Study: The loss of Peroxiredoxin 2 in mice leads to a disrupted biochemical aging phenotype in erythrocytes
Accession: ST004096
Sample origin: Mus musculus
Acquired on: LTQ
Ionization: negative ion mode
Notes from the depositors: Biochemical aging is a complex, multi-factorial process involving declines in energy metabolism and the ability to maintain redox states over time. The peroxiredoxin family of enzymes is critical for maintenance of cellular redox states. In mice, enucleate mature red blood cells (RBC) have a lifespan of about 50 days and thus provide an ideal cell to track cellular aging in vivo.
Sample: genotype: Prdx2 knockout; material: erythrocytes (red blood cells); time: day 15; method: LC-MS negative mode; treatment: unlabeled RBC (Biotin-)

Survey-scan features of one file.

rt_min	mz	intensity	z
6.14	384.5	4.8e3	-
6.14	627.3	4.7e3	-
6.14	866.5	4.4e3	-
6.14	705.4	4.3e3	-
6.14	323.5	4.1e3	-
6.14	236.3	3.8e3	-
6.14	678.3	3.6e3	-
6.14	407.2	9.8e3	-
6.14	371.8	6.0e3	-
6.14	291.3	6.0e3	-
6.14	677.7	6.0e3	-
6.14	595.0	5.7e3	-
6.14	692.5	5.7e3	-
6.14	658.6	5.7e3	-
6.14	414.0	5.1e3	-
6.14	842.5	4.9e3	-
6.14	687.8	4.2e3	-
6.14	733.5	3.8e3	-
6.14	598.4	3.2e3	-
6.15	228.3	1.3e4	-
6.15	209.1	1.2e4	-
6.15	802.4	1.1e4	1
6.15	298.4	1.1e4	-
6.15	637.6	1.1e4	-
6.15	748.5	1.0e4	-
6.15	178.2	9.9e3	-
6.15	505.5	7.1e3	-
6.15	118.2	7.0e3	-
6.15	420.5	7.0e3	-
6.15	679.6	6.6e3	-
6.15	258.4	5.3e3	-
6.15	695.2	5.1e3	-
6.15	363.5	5.0e3	-
6.15	597.5	3.5e3	-
6.15	289.2	3.4e3	-
6.15	437.3	3.1e3	-
6.15	393.5	2.8e3	-
6.16	373.5	1.2e4	-
6.16	473.5	1.1e4	-
6.16	804.5	7.7e3	-
6.16	341.3	7.6e3	-
6.16	668.7	7.3e3	-
6.16	688.8	7.0e3	-
6.16	520.5	6.0e3	-
6.16	865.6	5.1e3	-
6.16	674.8	4.7e3	-
6.16	397.5	4.6e3	-
6.16	442.4	4.4e3	-
6.16	292.2	4.2e3	-
6.16	491.2	3.5e3	-
6.16	797.5	1.9e3	-
6.16	366.7	1.1e4	-
6.16	204.3	7.0e3	-
6.16	731.6	6.7e3	-
6.16	776.7	6.2e3	-
6.16	681.6	5.6e3	-
6.16	436.3	5.5e3	-
6.16	653.8	4.5e3	-
6.16	356.3	4.4e3	-
6.16	433.4	3.7e3	-
6.16	788.3	3.5e3	-
6.16	384.3	3.4e3	-
6.16	492.6	3.0e3	-
6.17	179.1	1.6e4	-
6.17	162.1	1.4e4	-
6.17	230.1	8.7e3	-
6.17	881.8	8.2e3	-
6.17	666.8	7.9e3	-
6.17	706.7	6.0e3	-
6.17	678.9	5.1e3	-
6.17	675.5	3.6e3	-
6.17	695.8	3.5e3	-
6.17	651.9	3.4e3	-
6.18	286.5	8.8e3	-
6.18	413.0	8.2e3	-
6.18	365.4	7.0e3	-
6.18	552.6	6.7e3	1
6.18	724.4	6.5e3	-
6.18	637.1	6.4e3	-
6.18	280.4	5.6e3	-
6.18	853.8	5.3e3	-
6.18	535.6	5.3e3	-
6.18	619.7	5.2e3	-
6.18	383.5	4.9e3	-
6.18	824.5	4.8e3	-
6.18	328.3	4.7e3	-
6.18	508.2	3.3e3	-
6.18	144.3	1.6e4	-
6.18	793.8	8.1e3	-
6.18	382.6	6.9e3	-
6.18	379.1	6.5e3	-
6.18	453.5	5.6e3	-
6.18	374.3	5.6e3	-
6.18	438.4	5.4e3	-
6.18	902.6	5.3e3	-
6.18	889.2	5.2e3	-
6.18	220.1	5.0e3	-
6.18	706.1	4.9e3	-
6.18	562.7	4.2e3	-
6.18	472.3	3.9e3	-
6.18	294.2	3.3e3	-
6.19	762.6	1.4e4	-
6.19	792.4	1.3e4	-
6.19	817.5	1.3e4	-
6.19	882.9	1.2e4	-
6.19	821.3	8.2e3	-
6.19	707.8	6.5e3	-
6.19	901.2	5.9e3	-
6.19	888.5	5.0e3	-
6.19	721.4	4.2e3	-
6.19	238.2	2.9e3	-
6.19	796.3	2.8e3	-
6.19	591.7	2.7e3	-
6.19	290.3	2.4e3	-
6.19	740.5	2.3e3	-
6.20	506.3	1.2e4	1
6.20	690.8	9.2e3	-
6.20	709.6	8.4e3	-
6.20	751.4	7.8e3	-
6.20	775.8	6.4e3	-
6.20	651.7	6.3e3	-
6.20	638.8	5.9e3	-
6.20	310.5	5.9e3	-
6.20	437.5	4.5e3	-
6.20	737.2	4.4e3	-
6.20	454.4	4.1e3	-
6.20	850.3	3.7e3	-
6.20	828.4	3.0e3	-
6.20	915.5	7.7e3	-
6.20	868.2	7.7e3	-
6.20	371.7	6.8e3	-
6.20	326.5	6.7e3	-
6.20	805.6	6.6e3	-
6.20	338.5	5.0e3	-
6.20	807.3	4.8e3	-
6.20	423.4	4.7e3	-
6.20	456.4	4.4e3	-
6.20	878.5	4.1e3	-
6.20	954.1	3.9e3	-
6.20	412.3	3.9e3	-
6.20	532.5	1.8e3	-
6.21	399.3	1.3e4	-
6.21	748.4	1.1e4	-
6.21	258.9	7.9e3	-
6.21	879.9	7.9e3	1
6.21	407.6	5.9e3	-
6.21	324.4	5.1e3	-
6.21	669.5	4.8e3	-
6.21	395.7	4.5e3	-
6.21	322.6	3.6e3	-
6.22	808.1	1.4e4	-
6.22	872.2	9.1e3	-
6.22	392.7	8.6e3	-
6.22	694.9	6.5e3	-
6.22	463.9	5.6e3	-
6.22	362.5	4.1e3	-
6.22	915.8	3.8e3	-
6.22	439.6	3.4e3	-
6.22	110.1	3.0e3	-
6.22	736.2	9.8e3	-
6.22	795.2	7.0e3	-
6.22	742.6	4.0e3	-
6.22	337.6	3.6e3	-
6.22	829.8	3.5e3	-
6.22	260.2	2.7e3	-
6.23	639.5	4.7e3	-
6.23	867.0	3.7e3	-
6.23	826.5	2.6e3	-
6.24	464.5	1.2e4	-
6.24	637.6	6.1e3	-
6.24	218.1	3.9e3	-
6.24	521.6	3.3e3	-
6.24	383.4	3.3e3	-
6.24	479.5	3.2e3	-
6.24	585.2	3.1e3	-
6.24	455.5	3.0e3	-
6.24	682.1	2.9e3	-
6.24	703.4	2.8e3	-
6.24	499.4	2.5e3	-
6.24	495.4	2.2e3	-
6.24	684.1	1.9e3	-
6.24	608.3	1.9e3	-
6.24	505.8	9.7e3	-
6.24	386.4	7.4e3	-
6.24	399.7	7.3e3	-
6.24	442.3	5.7e3	-
6.24	696.4	3.9e3	-
6.24	733.6	3.7e3	-
6.24	654.4	2.5e3	-
6.25	869.4	9.8e3	-
6.25	792.6	8.6e3	-
6.25	806.3	6.8e3	-
6.25	394.4	6.3e3	-
6.25	268.4	5.9e3	-
6.25	412.7	5.8e3	-
6.25	354.8	5.7e3	-
6.25	693.2	4.9e3	-
6.25	722.2	4.8e3	-
6.25	305.3	3.3e3	-
6.25	508.5	3.3e3	-
6.25	597.2	3.0e3	-
6.25	582.6	2.9e3	-
6.25	494.9	2.7e3	-
6.25	643.8	1.9e3	-
6.26	328.7	1.1e4	-
6.26	809.2	1.1e4	-
6.26	373.2	1.1e4	-
6.26	554.6	1.0e4	-
6.26	773.6	8.7e3	-
6.26	570.6	7.4e3	-
6.26	225.2	7.4e3	-
6.26	273.2	5.3e3	-
6.26	374.6	4.7e3	-
6.26	571.6	4.6e3	-
6.26	462.3	4.3e3	-
6.26	677.5	4.3e3	-
6.26	476.3	3.9e3	-
6.26	842.3	3.0e3	-
6.26	504.7	3.0e3	-
6.26	349.4	3.0e3	-
6.26	775.7	2.7e3	-
6.26	485.4	2.4e3	-
6.26	478.9	2.1e3	-
6.26	457.3	2.0e3	-
6.26	919.3	2.0e3	-
6.26	566.8	1.9e3	-
6.27	506.5	1.0e4	-
6.27	589.6	9.2e3	1
6.27	177.2	9.0e3	-
6.27	901.8	8.5e3	-
6.27	555.6	7.8e3	-
6.27	128.2	5.9e3	-
6.27	363.3	5.8e3	-
6.27	371.2	4.0e3	-
6.27	376.6	3.6e3	-
6.27	216.2	3.5e3	-
6.27	537.4	3.4e3	-
6.27	432.3	2.8e3	-
6.27	263.1	2.5e3	-
6.27	441.3	7.2e3	-
6.27	329.5	7.1e3	-
6.27	342.9	5.0e3	-
6.27	709.6	3.7e3	-
6.27	390.3	3.3e3	-
6.27	304.4	3.3e3	-
6.27	606.6	3.2e3	-
6.27	395.0	3.1e3	-
6.27	356.1	2.9e3	-
6.27	262.3	2.6e3	-
6.27	533.5	2.0e3	-
6.28	794.3	1.4e4	-
6.28	398.6	9.6e3	-
6.28	583.6	5.0e3	1
6.28	463.6	3.9e3	-
6.28	810.4	3.0e3	-
6.28	467.3	2.5e3	-
6.29	350.9	4.7e3	-
6.29	386.9	3.3e3	-
6.29	480.7	3.3e3	-
6.29	358.3	2.6e3	-
6.30	400.9	9.1e3	-
6.30	399.3	6.7e3	-
6.30	312.4	6.4e3	-
6.30	442.8	4.1e3	-
6.30	429.8	2.7e3	-
6.30	390.9	1.8e3	-
6.31	425.7	3.0e3	-
6.31	507.0	2.4e3	-
6.31	427.3	2.2e3	-
6.31	471.6	2.0e3	-
6.31	226.2	4.8e3	-
6.31	482.4	4.4e3	-
6.31	484.6	3.3e3	-
6.31	292.4	2.7e3	-
6.31	348.0	2.3e3	-
6.31	322.7	1.9e3	-
6.31	452.7	1.5e3	-
6.31	712.6	1.4e3	-
6.31	811.4	1.3e3	-
6.32	219.2	1.6e4	-
6.32	334.6	6.4e3	1
6.32	156.3	5.7e3	-
6.32	220.3	4.5e3	-
6.32	217.2	3.6e3	-
6.32	387.7	3.5e3	-
6.32	362.5	3.3e3	-
6.32	524.2	2.6e3	-
6.32	615.8	2.3e3	-
6.32	469.5	2.3e3	-
6.32	650.5	1.7e3	-
6.32	486.7	1.7e3	-
6.32	676.4	1.3e3	-
6.33	326.8	5.2e3	-
6.33	502.3	4.0e3	-
6.33	370.8	3.8e3	-
6.33	462.8	3.5e3	-
6.33	456.7	3.4e3	-
6.33	346.8	2.9e3	-
6.33	443.5	2.5e3	-
6.33	910.4	1.9e3	-
6.33	616.8	1.5e3	-
6.34	440.6	9.2e3	1
6.34	418.5	6.2e3	-
6.34	140.2	4.4e3	-
6.34	338.1	3.6e3	-
6.34	356.1	3.5e3	-
6.34	265.3	3.3e3	-
6.34	359.2	2.9e3	-
6.34	606.3	2.9e3	-
6.34	408.5	2.4e3	-
6.34	531.9	2.2e3	-
6.34	546.1	2.1e3	-
6.34	686.0	1.9e3	-
6.34	528.5	1.9e3	-
6.34	496.8	1.8e3	-
6.34	544.6	1.4e3	-
6.34	251.1	1.1e4	-
6.34	356.7	6.6e3	-
6.34	378.6	3.5e3	-
6.34	350.5	3.5e3	-
6.34	274.0	3.3e3	-
6.34	402.2	3.3e3	-
6.34	342.4	3.0e3	-
6.34	384.8	3.0e3	-
6.34	437.6	3.0e3	-
6.34	260.0	2.8e3	-
6.34	617.7	2.7e3	-
6.34	368.4	2.7e3	-
6.34	575.7	2.2e3	-
6.34	490.6	2.1e3	-
6.34	806.6	2.0e3	-
6.34	473.0	1.8e3	-
6.34	656.4	1.8e3	-
6.34	470.7	1.7e3	-
6.34	385.9	1.7e3	-
6.34	498.9	1.6e3	-
6.34	686.4	1.4e3	-
6.34	782.4	1.3e3	-
6.35	338.5	5.5e3	-
6.35	439.9	4.6e3	-
6.35	273.0	4.0e3	-
6.35	275.0	3.1e3	-
6.35	266.2	3.1e3	-
6.35	458.6	2.6e3	-
6.35	500.6	2.3e3	-
6.35	586.5	2.1e3	-
6.35	450.9	2.1e3	-
6.35	376.1	1.9e3	-
6.35	752.0	1.9e3	-
6.35	540.4	1.8e3	-
6.35	307.4	1.8e3	-
6.35	346.2	1.6e3	-
6.35	276.1	1.5e3	-
6.35	514.9	1.5e3	-
6.35	824.9	1.4e3	-
6.35	535.6	1.4e3	-
6.36	228.2	1.2e4	-
6.36	287.4	5.5e3	-
6.36	420.9	4.7e3	-
6.36	427.7	2.6e3	-
6.36	501.9	2.4e3	-
6.36	467.9	2.3e3	-
6.36	389.8	2.2e3	-
6.36	434.5	2.1e3	-
6.36	424.4	1.6e3	-
6.36	445.6	1.6e3	-
6.36	404.9	1.6e3	-
6.36	743.4	1.6e3	-
6.36	306.3	1.5e3	-
6.36	855.3	1.4e3	-
6.37	315.3	5.2e3	-
6.37	302.4	4.6e3	-
6.37	409.9	3.6e3	-
6.37	274.4	3.4e3	-
6.37	834.5	1.8e3	-
6.37	292.0	1.5e3	-
6.37	573.4	1.4e3	-
6.37	418.6	3.6e3	-
6.37	247.0	3.3e3	-
6.37	342.7	3.1e3	-
6.37	898.3	2.8e3	-
6.37	323.3	2.4e3	-
6.37	443.1	2.2e3	-
6.37	518.6	2.2e3	-
6.37	288.4	2.2e3	-
6.37	523.8	2.2e3	-
6.37	623.5	2.0e3	-
6.37	719.0	1.8e3	-
6.37	412.4	1.7e3	-
6.37	481.6	1.6e3	-
6.37	576.0	1.6e3	-
6.37	574.7	1.5e3	-
6.37	628.7	1.5e3	-
6.37	487.4	1.4e3	-
6.38	378.4	3.3e3	-
6.38	234.2	3.2e3	-
6.38	413.6	3.2e3	-
6.38	584.7	2.4e3	-
6.38	395.8	2.2e3	-
6.38	524.6	2.1e3	-
